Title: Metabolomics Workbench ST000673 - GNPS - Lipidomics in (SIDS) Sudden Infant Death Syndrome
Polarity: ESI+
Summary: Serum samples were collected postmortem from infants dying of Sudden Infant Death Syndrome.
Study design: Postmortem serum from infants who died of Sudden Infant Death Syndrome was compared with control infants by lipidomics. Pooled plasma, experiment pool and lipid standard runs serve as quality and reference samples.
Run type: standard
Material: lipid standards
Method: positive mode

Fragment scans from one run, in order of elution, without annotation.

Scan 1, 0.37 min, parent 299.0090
strong (>30%): 135.0028 299.0108
medium (5-30%): 130.9385 187.0008 217.0051 217.0833 217.1058
weak (<5%): 57.0759 80.9474 96.9545 104.9904 129.0503 157.0841 216.9841 239.0982 243.0594

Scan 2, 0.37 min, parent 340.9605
strong (>30%): 258.9588 340.9590
medium (5-30%): 104.9917 177.0493 259.0906 259.1276 299.9875
weak (<5%): 64.9791 177.0219 187.0031 198.9794 214.9628 259.0197 267.1166 281.1387

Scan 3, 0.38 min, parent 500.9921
strong (>30%): 186.9970 254.9805 268.9991 418.9884 500.9935
medium (5-30%): 104.9914 172.9807 336.9932 337.0666 351.0004 433.0023
weak (<5%): 173.0810 255.0248 336.9746 337.1042 337.1171 344.9896 404.9082 419.0253 419.0715 419.2073 486.9174

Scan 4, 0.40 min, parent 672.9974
strong (>30%): 262.9814 344.9849 508.9899 672.9956
medium (5-30%): 426.9882 590.9915
weak (<5%): 105.0008 268.9968 426.8871 508.9196 612.9506 619.8943

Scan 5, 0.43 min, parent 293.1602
strong (>30%): 128.9537
medium (5-30%): 129.0529 135.0005 186.9977 211.1305 233.1264 237.1102
weak (<5%): 84.9641 104.9923 149.0228 209.1245 210.1692 232.9348 232.9664 232.9805 233.0724 233.1039 233.1584 251.1196 251.1839 252.1321 275.1636

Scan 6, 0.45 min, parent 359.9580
strong (>30%): 163.0747 343.1544 359.9560
medium (5-30%): 88.1102 104.9898 105.0316 128.9525 214.9502 235.1425 247.0926 256.9713 258.9644 277.9542 297.8941 300.1268 319.1514 325.2007
weak (<5%): 154.9303 229.1407 253.9147 299.9555 343.0955

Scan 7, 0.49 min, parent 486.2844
strong (>30%): 100.1134 486.2859
medium (5-30%): 387.1812
weak (<5%): 55.0575 83.0872 105.0711 121.0648 267.1248 484.7338

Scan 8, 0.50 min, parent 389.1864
strong (>30%): 105.0702 389.1879
medium (5-30%): 106.0738 107.0784
weak (<5%): 77.0398 93.0759 103.0530 111.0439 119.0513 120.0516 121.0629 122.0695 129.0541 130.0610 147.0613 263.0212 269.1226 282.1059 283.1185 329.1842 372.2309 372.3180

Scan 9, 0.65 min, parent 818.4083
strong (>30%): 415.2102 432.2386
medium (5-30%): 119.0862 281.1418 387.1814 404.2056 818.4063
weak (<5%): 105.0702 135.0813 267.1245 295.1173 397.1982

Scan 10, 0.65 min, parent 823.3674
strong (>30%): 437.1937 823.3669
medium (5-30%): 409.1615

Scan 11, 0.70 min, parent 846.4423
strong (>30%): 415.2117 432.2383
medium (5-30%): 119.0855 281.1388 846.4424
weak (<5%): 135.0807 295.1166 397.2031

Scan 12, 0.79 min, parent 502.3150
strong (>30%): 88.0770 88.1131 415.2124
medium (5-30%): 119.0868 135.0800 281.1369
weak (<5%): 133.0613 376.9667 419.1974 422.3938 443.2701 500.6814

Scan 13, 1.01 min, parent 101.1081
strong (>30%): 59.0635 101.1094
medium (5-30%): 55.0593 56.0635 60.0451 84.0879

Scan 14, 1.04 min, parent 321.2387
strong (>30%): 321.2390
medium (5-30%): 172.9368
weak (<5%): 84.0819 200.9732 237.0976 303.2401

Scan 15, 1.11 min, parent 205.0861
strong (>30%): 149.0206 188.0992
medium (5-30%): 85.9414 102.9698 113.9456 118.0847 121.0288 124.0803 127.9557 131.0822 145.0611 162.1250 169.9659 176.1373 187.0727
weak (<5%): 86.9466 103.0078

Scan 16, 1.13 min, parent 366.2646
strong (>30%): 88.1133
medium (5-30%): 88.0766 279.0920 366.2632
weak (<5%): 181.0666 201.0415 223.1025 331.2471 349.2049 349.2936

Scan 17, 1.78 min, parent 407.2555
strong (>30%): 407.2601
medium (5-30%): 155.0102 253.2519
weak (<5%): 57.0738 84.0800 98.9858 109.1027 123.1155 149.0268 199.0072 222.1171 222.8803 223.0626 282.0563 324.1570 324.1968 347.0029 390.2617

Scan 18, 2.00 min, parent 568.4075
strong (>30%): 510.3552
medium (5-30%): 184.0730 492.3447 568.4091
weak (<5%): 104.1080

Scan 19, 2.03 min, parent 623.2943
strong (>30%): 623.2973
medium (5-30%): 104.1079 448.1750 492.3475 507.2529 563.2791
weak (<5%): 195.9352 222.0904 251.9532 297.0128 400.1553 430.1713 433.2769 460.1729 504.2064 507.2160 510.3520 529.8328 532.3195 540.8165 563.3159 605.2612

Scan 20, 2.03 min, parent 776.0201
strong (>30%): 510.3552 532.3383
medium (5-30%): 184.0732 473.2634 511.3548 533.3383 776.0098
weak (<5%): 104.1073 474.2703 492.3483 591.3608 613.4567

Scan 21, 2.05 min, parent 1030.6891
strong (>30%): 1030.6842
medium (5-30%): 510.3542 532.3353 1019.7034 1020.7041
weak (<5%): 104.1082 184.0707 473.2584 511.3621 524.3690 533.3372 613.4598 776.0194 776.5252 938.5681 982.5958 1010.5143

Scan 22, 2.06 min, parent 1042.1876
strong (>30%): 532.3358 533.3411 1042.1871
medium (5-30%): 473.2627 474.2671
weak (<5%): 104.1076 327.2922 511.3544 524.3718 525.3699 614.4589

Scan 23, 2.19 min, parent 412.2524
strong (>30%): 88.1134 100.1126 325.2878 412.2498
medium (5-30%): 83.0881 157.1130 217.0538 305.9252 310.8861 351.9005 354.2336 377.2245 395.2379 395.2708 395.2905 395.3881
weak (<5%): 59.0657 102.1283 128.9526 208.1735 227.0912 394.2816

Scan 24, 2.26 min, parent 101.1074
strong (>30%): 59.0635 101.1093
medium (5-30%): 60.0470 84.0903
weak (<5%): 55.0585 56.0585 56.0676 60.0830

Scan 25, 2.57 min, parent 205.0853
strong (>30%): 118.0857 145.0562 169.9665 170.0866
medium (5-30%): 87.0481 124.0812 127.9598 149.0259 153.0885 163.9679 188.0936

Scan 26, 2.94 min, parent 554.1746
strong (>30%): 355.0706 371.1018
medium (5-30%): 207.0320 223.0636 266.9995 281.0510 537.1481 554.1774
weak (<5%): 73.0482 265.0204 297.0853 341.0198 429.0910 519.1412

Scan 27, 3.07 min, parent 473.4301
strong (>30%): 88.1135 473.4309
medium (5-30%): 88.0772
weak (<5%): 74.0977 413.2733

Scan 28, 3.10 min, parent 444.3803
strong (>30%): 310.2142
medium (5-30%): 59.0621 100.1124 309.2116 315.1825 324.2260 384.2496 427.3002 427.3210 427.3810
weak (<5%): 83.0897 88.1112 132.1416 155.0067 165.0957 185.1140 191.0200 209.1107 323.2190 383.2372 399.2505 427.2387

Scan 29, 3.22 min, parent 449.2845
strong (>30%): 367.2827 449.2827
medium (5-30%): 59.0635 104.9944 315.2272 389.2645
weak (<5%): 315.2145

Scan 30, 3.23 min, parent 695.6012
strong (>30%): 351.3086
medium (5-30%): 580.5381 695.6010
weak (<5%): 155.0114 350.3035 579.5296

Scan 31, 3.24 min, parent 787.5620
strong (>30%): 443.2655 727.5412 787.5563
medium (5-30%): 309.2109 383.2538 442.3109 635.4966
weak (<5%): 367.2952 401.2527 401.2632 443.2979 548.1315 603.8267 635.4856 653.4865 653.5297

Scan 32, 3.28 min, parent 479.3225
strong (>30%): 88.1133 479.3260
medium (5-30%): 59.0630 89.1157
weak (<5%): 88.0773 309.2198 383.2399 413.2645 419.1499 419.2276 441.2021 443.2725 461.1426

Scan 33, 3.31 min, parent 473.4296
strong (>30%): 88.1140 473.4308
medium (5-30%): 88.0754 413.2736 456.3309
weak (<5%): 69.0471 74.0957 351.8744 395.8152 432.2569 438.3688

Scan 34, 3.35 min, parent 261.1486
strong (>30%): 98.9763 159.9991
medium (5-30%): 99.9802 140.0020 141.0059 158.9981 159.0358 160.0369 201.0263 201.0592 220.0640 226.1425 244.1091 244.1549 244.1893
weak (<5%): 54.9890 88.1118 141.0699 178.0612 200.9366 219.9896 243.2080

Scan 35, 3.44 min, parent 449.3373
strong (>30%): 59.0633 449.3397
weak (<5%): 59.0844 367.2861 414.2968 432.2905

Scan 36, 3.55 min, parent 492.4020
strong (>30%): 102.1283 363.1723 475.2975 492.4027
medium (5-30%): 251.0463 307.1101 419.2355 433.2708
weak (<5%): 60.0841 86.0988 100.1126 101.1123 124.9995 149.0209 163.0142 391.2852

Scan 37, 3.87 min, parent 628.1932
strong (>30%): 355.0701 371.1010 628.1951
medium (5-30%): 207.0317 223.0634 266.9987 281.0510 297.0826 341.0178 429.0888 445.1210 593.1573 611.1693
weak (<5%): 73.0487 147.0655 149.0463 241.0742 389.1109

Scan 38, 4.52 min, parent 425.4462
strong (>30%): 88.1134
medium (5-30%): 88.0762 425.4429
weak (<5%): 239.1512 240.1514 326.2937 408.2412 408.3403

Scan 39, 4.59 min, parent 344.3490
strong (>30%): 327.0782
medium (5-30%): 98.9852 174.9917 215.0258 250.9996 327.0084 327.2014 344.3499
weak (<5%): 88.1129 89.0596 133.0866 151.0544 152.0617 153.0701 168.0568 171.0774 177.1103 228.0932 229.1004 233.0362 251.0442 327.2513

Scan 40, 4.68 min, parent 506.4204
strong (>30%): 88.1133 506.4221
medium (5-30%): 116.1429 489.3158
weak (<5%): 88.0755 100.1113 116.1058 321.1342 377.1900 423.2617 433.2563 471.2387 489.2969

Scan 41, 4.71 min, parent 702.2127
strong (>30%): 355.0700 371.1012 429.0891 445.1211 702.2132
medium (5-30%): 223.0635 266.9991 281.0509 297.0817 341.0184 667.1771
weak (<5%): 73.0491 147.0660 149.0463 207.0313 315.0937 324.9855 463.1312 503.1091 519.1379 651.1431 685.1909

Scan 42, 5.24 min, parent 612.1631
strong (>30%): 281.0517 297.0828 355.0700 612.1638
medium (5-30%): 207.0314 223.0627 267.0004 299.0614 371.1003 373.0823 595.1381
weak (<5%): 248.9908 265.0171 357.0741 457.0090 487.0618 505.0849

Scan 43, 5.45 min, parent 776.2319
strong (>30%): 355.0703 371.1021 776.2328
medium (5-30%): 223.0639 266.9993 281.0512 297.0827 341.0183 429.0897 445.1206 503.1085 741.1946
weak (<5%): 147.0655 149.0447 207.0323 221.0840 315.0944 326.9639 389.1134 415.0377 519.1391 725.1675

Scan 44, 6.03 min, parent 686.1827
strong (>30%): 355.0695 371.1013 686.1826
medium (5-30%): 223.0630 266.9983 281.0512 297.0815 429.0889
weak (<5%): 73.0500 207.0332 265.0181 341.0167 343.0140 373.0811 447.1026 669.1527

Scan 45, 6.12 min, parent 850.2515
strong (>30%): 355.0703 850.2509
medium (5-30%): 281.0509 341.0179 371.1012 429.0890 445.1211 503.1082 815.2114
weak (<5%): 147.0657 207.0302 221.0840 223.0634 266.9992 297.0828 389.1120 415.0374 463.1296 519.1403 577.1271 593.1559 799.1785

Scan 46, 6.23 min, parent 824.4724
strong (>30%): 554.2159 824.4742
medium (5-30%): 579.5351 737.4456 739.5785
weak (<5%): 184.0710 214.9372 485.1839 509.3883 556.4975 580.5441 615.8358 659.4599 680.4941 737.5665 765.5404 793.5173 794.5104 795.0007 795.5037 807.4606 814.4703

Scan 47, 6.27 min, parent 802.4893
strong (>30%): 715.4619 802.4937
medium (5-30%): 445.2015 532.2319 742.5749 772.5190 773.0210
weak (<5%): 223.9731 227.1260 371.2112 425.3378 455.3357 474.2573 483.3690 609.4464 683.5129 715.5776 719.6087 737.0724 739.5767 744.5696 749.4792

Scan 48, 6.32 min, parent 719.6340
strong (>30%): 184.0731 185.0763
medium (5-30%): 186.0773
weak (<5%): 124.9997 701.5869

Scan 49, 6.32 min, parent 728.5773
strong (>30%): 680.4984 717.5888
medium (5-30%): 184.0736 556.5075 681.5114 718.5879 728.5812
weak (<5%): 125.0015 294.2821 534.5329 557.5117 699.0164

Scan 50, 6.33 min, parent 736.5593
strong (>30%): 736.5637
medium (5-30%): 516.5154 534.5257 707.0259
weak (<5%): 294.2799 346.0162 469.8042 517.5154 535.5276 696.4713 696.4958 707.5239

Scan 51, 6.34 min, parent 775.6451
strong (>30%): 717.5916
medium (5-30%): 184.0728 775.6411

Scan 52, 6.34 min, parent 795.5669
strong (>30%): 262.0508 795.5635
medium (5-30%): 579.5411
weak (<5%): 184.9658 198.9760 202.9790 244.0429 447.9947 700.2903 736.5565 736.5717 737.0656 737.5959 739.5771 760.3737 778.5607

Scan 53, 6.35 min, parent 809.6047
strong (>30%): 722.4651 736.5649 809.6042
medium (5-30%): 59.0634 680.4990 707.0258 722.5062 737.0649 739.5676 739.5964 778.5450 779.5151 779.5354 780.0135 780.0467
weak (<5%): 184.0653 581.5485 600.8716 740.5774 748.5650 749.5385 764.5438

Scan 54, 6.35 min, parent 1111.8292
strong (>30%): 717.5919 739.5730 1111.8351
medium (5-30%): 184.0712 718.5894 740.5851 909.5424 1025.7993
weak (<5%): 516.4963 556.5125 680.4752 736.5748 740.5580 741.6187 1042.4658

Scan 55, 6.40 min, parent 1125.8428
strong (>30%): 739.5712 1125.8339
medium (5-30%): 680.4980 717.5925 740.5744 741.5779
weak (<5%): 184.0732 556.5112 557.5128 681.5002 718.5685 718.5996 723.5959 736.5794 742.5717

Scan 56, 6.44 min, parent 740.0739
strong (>30%): 556.5075 557.5074 680.4996 681.5026
medium (5-30%): 740.0746
weak (<5%): 146.9819 517.5181 535.5293 682.5053 738.2131

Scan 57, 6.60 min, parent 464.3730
strong (>30%): 74.0985 464.3780
medium (5-30%): 149.0259 343.0141 447.2777
weak (<5%): 88.1095 157.0883 190.9990

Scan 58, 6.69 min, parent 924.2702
strong (>30%): 924.2695
medium (5-30%): 281.0509 341.0182 355.0702 371.1018 429.0887 445.1202 889.2297
weak (<5%): 147.0652 207.0313 221.0844 223.0639 266.9991 297.0826 415.0396 503.1078 519.1379 577.1254 593.1580 651.1435 873.2015

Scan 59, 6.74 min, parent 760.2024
strong (>30%): 355.0705 371.1010 760.2028
medium (5-30%): 223.0636 266.9991 281.0526 429.0887
weak (<5%): 207.0316 297.0819 341.0166 445.1185 447.1010 503.1047 579.5336 700.4797

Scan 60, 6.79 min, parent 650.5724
strong (>30%): 650.5752
medium (5-30%): 88.1117
weak (<5%): 184.0758 563.3931 563.4124
